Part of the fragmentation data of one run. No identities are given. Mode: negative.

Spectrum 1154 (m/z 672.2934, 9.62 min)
284.260 | 100
448.246 | 28
488.257 | 25
285.261 | 22
126.908 | 19

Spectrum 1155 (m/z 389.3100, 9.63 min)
329.289 | 100

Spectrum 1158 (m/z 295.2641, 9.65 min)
295.265 | 100

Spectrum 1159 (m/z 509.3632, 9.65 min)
337.045 | 100
126.904 | 90

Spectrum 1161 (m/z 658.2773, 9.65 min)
284.258 | 100

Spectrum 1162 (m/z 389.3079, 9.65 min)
329.288 | 100

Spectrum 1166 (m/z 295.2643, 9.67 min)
295.264 | 100
207.753 | 7

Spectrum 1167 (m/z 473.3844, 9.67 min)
473.383 | 100
457.352 | 17

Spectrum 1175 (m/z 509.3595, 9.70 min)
126.902 | 100

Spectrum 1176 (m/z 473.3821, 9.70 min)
473.383 | 100
219.089 | 17
387.273 | 12
457.349 | 10

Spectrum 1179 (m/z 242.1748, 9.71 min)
225.149 | 100
181.159 | 38
242.176 | 36
226.155 | 24
224.167 | 20
198.185 | 15
112.984 | 14
192.948 | 13

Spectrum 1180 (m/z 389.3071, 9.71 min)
295.261 | 100

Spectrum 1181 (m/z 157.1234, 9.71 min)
157.122 | 100

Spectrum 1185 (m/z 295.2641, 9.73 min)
295.264 | 100

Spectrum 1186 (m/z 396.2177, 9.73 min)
396.220 | 100
395.355 | 17

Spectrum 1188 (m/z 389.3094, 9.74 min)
295.263 | 100
295.274 | 37
329.285 | 32

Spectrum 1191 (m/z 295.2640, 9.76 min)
295.264 | 100

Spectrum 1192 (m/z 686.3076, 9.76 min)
641.567 | 100
312.292 | 50
642.578 | 38

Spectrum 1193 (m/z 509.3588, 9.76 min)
126.905 | 100

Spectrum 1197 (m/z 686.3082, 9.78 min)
641.577 | 100
642.576 | 64
126.903 | 41
126.906 | 41
325.012 | 41
621.379 | 38

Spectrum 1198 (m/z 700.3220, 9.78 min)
641.571 | 100
312.292 | 89
642.574 | 29
313.297 | 28
476.272 | 19
643.556 | 11
118.927 | 10
516.285 | 9
211.242 | 9
325.009 | 9

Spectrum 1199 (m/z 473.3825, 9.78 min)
473.385 | 100
387.266 | 12
219.090 | 10
220.088 | 10

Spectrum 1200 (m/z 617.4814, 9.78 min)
531.371 | 100
601.451 | 89
363.186 | 51
602.448 | 45
364.186 | 37
617.481 | 37
126.905 | 35
532.378 | 27
603.458 | 21

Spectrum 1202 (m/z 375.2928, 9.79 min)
299.046 | 100

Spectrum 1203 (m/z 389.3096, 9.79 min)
329.288 | 100

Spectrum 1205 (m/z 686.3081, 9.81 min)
641.575 | 100
312.291 | 90
642.575 | 35
496.278 | 31
126.905 | 29

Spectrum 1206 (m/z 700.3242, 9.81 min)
312.291 | 100
641.573 | 88
642.579 | 29
313.293 | 26
516.286 | 26
369.301 | 22
476.277 | 17
496.277 | 15
456.272 | 11
497.290 | 9
305.005 | 9
126.904 | 8
541.280 | 8

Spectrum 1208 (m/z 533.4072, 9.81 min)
473.384 | 100
474.389 | 37
475.379 | 16
126.905 | 11
469.238 | 5
228.833 | 5
474.297 | 5

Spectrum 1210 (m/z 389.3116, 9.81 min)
329.288 | 100

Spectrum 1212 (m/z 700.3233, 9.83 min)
312.291 | 100
641.573 | 62
496.281 | 26
313.293 | 23
642.577 | 23
477.281 | 18
516.292 | 14
476.253 | 12
560.274 | 12
305.001 | 11
476.276 | 11
369.298 | 11
370.305 | 8
456.268 | 8
565.542 | 7
516.265 | 7

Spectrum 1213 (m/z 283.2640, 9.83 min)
283.265 | 100

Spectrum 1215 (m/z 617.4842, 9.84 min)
601.449 | 100
531.373 | 89
363.186 | 68
532.378 | 44
602.453 | 38
364.185 | 25
617.485 | 20
126.904 | 20

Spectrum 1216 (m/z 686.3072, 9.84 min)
312.291 | 100
641.571 | 65
476.276 | 25
642.575 | 25
313.294 | 18
343.021 | 16
516.291 | 15
126.905 | 13
497.280 | 13

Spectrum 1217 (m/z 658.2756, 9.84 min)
284.260 | 100
312.293 | 70

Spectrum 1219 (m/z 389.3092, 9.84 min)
329.287 | 100
234.812 | 71

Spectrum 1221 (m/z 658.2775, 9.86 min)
284.260 | 100
313.292 | 49
126.906 | 47
312.292 | 30
488.255 | 24

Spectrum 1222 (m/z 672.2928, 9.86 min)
284.260 | 100
488.257 | 39
448.245 | 27
285.266 | 15
468.250 | 12
480.916 | 11
340.329 | 8
428.242 | 7

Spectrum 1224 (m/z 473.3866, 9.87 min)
473.381 | 100
473.385 | 100
219.090 | 60

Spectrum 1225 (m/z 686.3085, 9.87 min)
312.290 | 100
641.576 | 46
642.572 | 16
496.271 | 13
343.021 | 13
497.276 | 12
126.903 | 10
313.291 | 10
436.263 | 10

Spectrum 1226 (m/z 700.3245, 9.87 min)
312.290 | 100
641.574 | 34
313.294 | 23
496.282 | 11
642.574 | 11
516.286 | 10
540.267 | 8
216.988 | 7
517.293 | 6
477.277 | 5
456.273 | 5
476.271 | 5
305.002 | 5
264.989 | 5
496.923 | 4
436.264 | 4
457.273 | 3

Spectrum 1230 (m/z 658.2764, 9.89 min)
284.260 | 100
312.292 | 50
285.264 | 40
488.256 | 28
611.327 | 26
448.238 | 25
126.903 | 24
264.991 | 19
314.302 | 19

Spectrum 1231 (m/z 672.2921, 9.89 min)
284.260 | 100
448.248 | 21
468.248 | 17
428.236 | 11
449.252 | 11
305.004 | 10
488.262 | 10
408.232 | 9
285.260 | 8
264.995 | 6
512.241 | 6
429.240 | 6
487.831 | 6
399.247 | 5
473.277 | 5

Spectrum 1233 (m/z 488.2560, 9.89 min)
115.569 | 100

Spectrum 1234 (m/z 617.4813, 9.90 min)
601.450 | 100
363.183 | 83
531.373 | 75
617.479 | 35
328.942 | 23
126.904 | 17
602.456 | 17
533.366 | 17
364.186 | 14

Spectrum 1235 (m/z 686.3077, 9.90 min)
312.290 | 100
641.571 | 55
496.285 | 28
313.296 | 25
305.005 | 18
457.275 | 18
456.274 | 15
642.574 | 14
476.262 | 12

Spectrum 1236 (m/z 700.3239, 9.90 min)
312.290 | 100
641.569 | 34
476.274 | 25
496.283 | 17
642.576 | 11
313.292 | 10
456.268 | 8
540.268 | 6
457.274 | 6
305.005 | 6
216.986 | 6
126.904 | 4
325.012 | 4
641.617 | 4
516.284 | 4
477.280 | 3

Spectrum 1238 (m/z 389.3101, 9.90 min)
329.287 | 100

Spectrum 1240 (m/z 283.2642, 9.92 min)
283.264 | 100
283.213 | 1

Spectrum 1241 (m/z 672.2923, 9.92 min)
284.260 | 100
285.264 | 31
428.241 | 25
448.243 | 19
305.003 | 14
488.263 | 12
449.250 | 12
325.999 | 11
488.239 | 11
468.251 | 10
408.232 | 9

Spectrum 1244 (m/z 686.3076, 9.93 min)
312.290 | 100
641.577 | 55
496.280 | 23
391.020 | 21
313.298 | 17
476.277 | 17
642.575 | 17
540.274 | 15

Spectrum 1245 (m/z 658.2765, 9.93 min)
284.260 | 100
312.290 | 55
313.295 | 36
285.262 | 31
489.255 | 31
473.962 | 26
428.221 | 25

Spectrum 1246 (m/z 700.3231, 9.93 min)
312.290 | 100
641.573 | 32
313.293 | 24
476.277 | 16
516.288 | 15
496.282 | 14
642.575 | 12
456.270 | 10
304.999 | 6
540.272 | 6
126.906 | 5
504.064 | 4
264.990 | 3
284.997 | 3
497.285 | 3

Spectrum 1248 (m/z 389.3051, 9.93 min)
329.290 | 100

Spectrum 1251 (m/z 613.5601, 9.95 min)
283.264 | 100
284.269 | 17
533.353 | 3
534.348 | 2

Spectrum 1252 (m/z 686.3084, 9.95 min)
312.291 | 100
641.573 | 66
313.296 | 35
476.274 | 23
642.578 | 23
391.019 | 12
496.280 | 12

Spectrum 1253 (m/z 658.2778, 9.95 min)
284.262 | 100
312.290 | 66
126.908 | 45
469.248 | 32
448.236 | 31

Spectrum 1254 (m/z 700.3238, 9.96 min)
312.292 | 100
641.573 | 24
476.278 | 14
313.294 | 13
642.574 | 9
496.288 | 8
516.275 | 8
304.999 | 6
216.989 | 4
616.282 | 4
258.207 | 3
477.282 | 3
436.261 | 3
456.269 | 3
126.904 | 3
325.014 | 3
284.999 | 3
517.285 | 3

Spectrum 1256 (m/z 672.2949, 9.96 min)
284.260 | 100
282.280 | 24
468.250 | 19
448.241 | 17
285.262 | 16
504.048 | 10
611.322 | 7

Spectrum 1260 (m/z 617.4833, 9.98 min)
531.373 | 100
363.186 | 70
601.448 | 67
602.452 | 30
284.267 | 26
283.264 | 26
532.375 | 23
617.486 | 21
533.374 | 17
364.186 | 11
126.903 | 10

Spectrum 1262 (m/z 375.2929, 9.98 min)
297.062 | 100

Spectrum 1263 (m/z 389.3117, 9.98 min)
329.288 | 100
330.288 | 71

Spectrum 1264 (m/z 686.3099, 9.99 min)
312.291 | 100
641.570 | 83
476.278 | 34
324.253 | 28
516.291 | 24
496.280 | 20
642.582 | 20
656.075 | 17

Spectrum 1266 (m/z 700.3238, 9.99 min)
312.292 | 100
641.573 | 47
642.576 | 11
496.281 | 10
313.294 | 9
476.279 | 8
456.269 | 6
516.287 | 6
320.991 | 5
477.278 | 5
314.297 | 4
216.987 | 4
576.269 | 4
457.277 | 4
407.275 | 4
226.010 | 4
561.287 | 3

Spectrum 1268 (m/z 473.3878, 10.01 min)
473.385 | 100
457.355 | 10

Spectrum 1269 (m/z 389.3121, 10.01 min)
329.284 | 100
329.293 | 73
330.216 | 69

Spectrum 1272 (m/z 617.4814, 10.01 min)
601.448 | 100
531.372 | 86
602.449 | 62
363.187 | 51
364.188 | 27
532.373 | 25
617.477 | 22
283.268 | 15
533.378 | 14
365.180 | 13

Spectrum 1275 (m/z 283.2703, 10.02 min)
221.070 | 100

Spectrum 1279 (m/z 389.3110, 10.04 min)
329.287 | 100

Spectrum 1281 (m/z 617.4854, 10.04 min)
363.185 | 100
531.375 | 83
601.454 | 58
602.454 | 29
364.187 | 27
603.456 | 25
617.484 | 24
532.375 | 21
533.370 | 20
284.269 | 17
601.416 | 17
283.262 | 16
531.345 | 11

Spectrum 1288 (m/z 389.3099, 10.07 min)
329.290 | 100

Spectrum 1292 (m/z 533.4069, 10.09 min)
473.385 | 100
474.388 | 40
475.385 | 5
531.338 | 4
126.901 | 4
468.228 | 3
474.364 | 3
126.907 | 3

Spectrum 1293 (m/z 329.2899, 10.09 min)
329.289 | 100
283.265 | 18
311.278 | 9
313.257 | 5
314.261 | 5

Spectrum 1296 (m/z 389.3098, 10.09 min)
329.283 | 100
329.292 | 98

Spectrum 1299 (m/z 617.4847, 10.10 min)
601.450 | 100
363.185 | 76
531.373 | 76
532.375 | 40
602.453 | 25
603.457 | 18
364.186 | 14
617.480 | 14
126.903 | 11
533.381 | 10
365.191 | 9

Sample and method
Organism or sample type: Asparagopsis taxiformis
MS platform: Bruker timsTOF
Run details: time: Fall; sampling year: 2021; material: gametophyte thalli; month: 10; site: Bat galim
Data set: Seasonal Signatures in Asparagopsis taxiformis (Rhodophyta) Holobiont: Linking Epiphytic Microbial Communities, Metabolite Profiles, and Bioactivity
